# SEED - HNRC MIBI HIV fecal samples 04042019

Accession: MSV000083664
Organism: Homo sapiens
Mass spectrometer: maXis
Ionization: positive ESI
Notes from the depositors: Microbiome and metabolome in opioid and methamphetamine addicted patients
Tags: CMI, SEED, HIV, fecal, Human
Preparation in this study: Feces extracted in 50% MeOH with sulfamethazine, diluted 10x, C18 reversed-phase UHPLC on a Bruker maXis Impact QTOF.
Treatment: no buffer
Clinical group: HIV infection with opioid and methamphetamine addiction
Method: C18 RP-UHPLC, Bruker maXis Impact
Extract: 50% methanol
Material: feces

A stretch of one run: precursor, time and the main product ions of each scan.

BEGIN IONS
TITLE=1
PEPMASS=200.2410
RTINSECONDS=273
116.145 18
117.148 2
200.240 100
END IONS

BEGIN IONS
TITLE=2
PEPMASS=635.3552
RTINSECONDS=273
148.076 10
180.105 11
202.088 25
203.091 4
204.067 9
206.083 8
327.174 19
328.177 5
329.153 18
330.161 4
331.169 100
332.172 16
635.358 15
END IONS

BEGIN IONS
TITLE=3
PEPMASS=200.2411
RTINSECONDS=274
114.129 1
116.146 23
117.148 1
200.241 100
END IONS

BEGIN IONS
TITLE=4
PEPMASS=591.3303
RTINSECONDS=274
299.145 35
300.148 8
345.187 4
464.228 11
465.234 5
466.243 100
467.247 29
468.251 6
470.275 6
591.329 26
END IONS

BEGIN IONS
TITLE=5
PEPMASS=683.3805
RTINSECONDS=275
126.093 9
168.104 5
176.109 8
180.106 8
194.121 33
195.124 4
204.105 22
220.102 10
266.108 100
267.109 16
293.191 9
303.177 33
304.180 8
319.209 25
320.213 6
329.194 5
345.187 5
391.194 17
470.273 8
595.363 7
681.371 5
END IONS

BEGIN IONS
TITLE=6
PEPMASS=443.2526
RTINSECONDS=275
126.094 9
150.095 4
166.090 8
168.105 22
180.107 4
271.075 23
289.086 4
299.070 100
300.072 14
301.077 4
301.161 13
317.083 7
END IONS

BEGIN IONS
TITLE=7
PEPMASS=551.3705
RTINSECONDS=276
300.189 7
301.197 64
302.200 13
426.284 100
427.287 31
428.290 4
551.370 56
END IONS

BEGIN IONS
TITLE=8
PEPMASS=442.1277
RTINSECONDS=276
95.050 9
108.083 9
126.093 14
150.092 7
166.089 11
168.104 27
169.109 9
180.105 14
185.133 5
199.151 6
211.151 6
271.072 18
289.087 7
299.070 98
300.073 14
301.161 19
317.082 9
343.172 14
355.271 6
439.290 6
440.323 14
442.127 100
END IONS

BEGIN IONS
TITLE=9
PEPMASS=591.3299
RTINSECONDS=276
126.094 5
180.106 10
266.104 6
299.147 28
300.149 7
306.134 4
308.150 9
345.189 20
431.283 4
454.213 17
455.215 5
464.226 8
465.231 7
466.243 100
467.246 34
468.247 6
470.275 35
471.276 5
589.248 9
591.328 23
END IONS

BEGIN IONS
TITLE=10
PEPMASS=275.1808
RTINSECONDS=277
107.076 5
122.099 13
150.094 100
151.097 11
END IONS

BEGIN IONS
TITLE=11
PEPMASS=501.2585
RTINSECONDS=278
95.050 100
131.087 14
157.104 15
159.118 16
169.103 27
171.120 17
180.105 51
183.121 14
208.101 47
209.136 22
213.096 17
213.167 17
249.133 15
269.156 13
275.149 16
293.158 20
293.196 14
307.211 41
353.218 45
363.202 34
423.228 14
453.269 14
END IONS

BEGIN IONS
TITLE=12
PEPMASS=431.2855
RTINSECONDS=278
109.104 5
126.093 7
133.104 5
146.029 5
149.096 5
168.103 8
171.121 5
173.136 8
175.115 5
180.102 9
197.136 6
199.149 6
244.101 4
253.201 7
273.228 5
355.271 15
356.273 6
411.228 5
412.328 5
414.341 5
429.270 41
431.285 100
END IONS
